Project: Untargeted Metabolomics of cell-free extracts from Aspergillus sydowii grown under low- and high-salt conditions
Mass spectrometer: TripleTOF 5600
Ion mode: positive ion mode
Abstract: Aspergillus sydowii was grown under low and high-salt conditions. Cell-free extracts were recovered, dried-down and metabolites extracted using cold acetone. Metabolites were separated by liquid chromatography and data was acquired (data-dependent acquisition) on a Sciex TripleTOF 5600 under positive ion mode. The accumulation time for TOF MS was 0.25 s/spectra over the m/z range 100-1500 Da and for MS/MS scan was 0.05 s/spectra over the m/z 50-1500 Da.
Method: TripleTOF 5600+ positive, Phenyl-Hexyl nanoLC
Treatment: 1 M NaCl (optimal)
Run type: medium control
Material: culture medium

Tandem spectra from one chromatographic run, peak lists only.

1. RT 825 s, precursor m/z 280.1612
**30-100%** 149.023	150.025	188.984	234.017	239.152
**10-30%** 119.087	149.096	158.975	165.093	188.011	202.104	206.088	213.063	215.057	232.148	245.150
**0-10%** 160.990	213.048

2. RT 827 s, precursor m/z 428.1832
**30-100%** 202.106	235.107	263.104
**10-30%** 120.079	143.093	284.188	285.182	346.149
**0-10%** 123.117	145.049	184.135	216.121	227.135	245.154	302.191	327.217	387.182	410.200

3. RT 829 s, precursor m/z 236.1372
**30-100%** 236.138
**10-30%** 180.077
**0-10%** 148.972	151.115	159.064	159.979	176.155	178.162	179.104	188.990	190.090	190.995	194.119	196.014	208.168	218.081	218.159	218.199

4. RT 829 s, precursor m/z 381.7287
**30-100%** 123.117	143.092	202.109	203.112	216.122	217.132	227.137	245.146	310.176	346.147
**10-30%** 124.119	145.050	184.134	250.150	262.164	285.193	324.205	348.173

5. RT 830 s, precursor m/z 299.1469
**30-100%** 129.055	135.079	147.066	154.074	165.077	202.106	283.053
**10-30%** 69.037	107.085	111.046	119.083	130.937	187.000	206.167	216.123	254.109	271.126
**0-10%** 83.046

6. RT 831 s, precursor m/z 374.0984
**30-100%** 269.998	358.070
**10-30%** 202.107	267.994	269.003
**0-10%** 73.049	123.116	143.095	216.119	284.184	338.070	374.098

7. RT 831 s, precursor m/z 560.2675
**30-100%** 346.151	560.268
**10-30%** 216.126
**0-10%** 123.115	145.046	306.114

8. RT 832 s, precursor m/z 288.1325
**30-100%** 195.077	288.133
**10-30%** 202.105
**0-10%** 123.117	125.072	143.095	145.049	153.067	174.053	184.133	242.157	243.145	270.241	284.184

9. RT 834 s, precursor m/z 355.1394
**30-100%** 154.074	266.999
**10-30%** 193.139	202.105	298.119	299.118	299.134	309.123	337.124
**0-10%** 123.118	143.095	145.053	146.064	184.129	242.129	253.084	284.198	309.056

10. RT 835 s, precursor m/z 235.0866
**30-100%** 235.087
**0-10%** 95.087	123.044	144.992	159.975	163.146	175.152	177.156	179.103	189.024	189.058	189.983	191.186	206.088	207.095	217.191

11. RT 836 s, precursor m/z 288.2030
**30-100%** 288.201
**10-30%** 175.117	247.143
**0-10%** 86.097	123.117	130.063	131.069	132.068	145.047	195.070	202.105	202.118	227.138	243.149	245.150	253.136	270.243	271.174

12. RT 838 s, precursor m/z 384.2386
**30-100%** 89.060	133.086	202.107
**10-30%** 102.065	123.126	124.082	124.120	143.097	155.094	177.106	177.119	193.135	235.172	243.143	245.147	264.179	343.055
**0-10%** 123.115
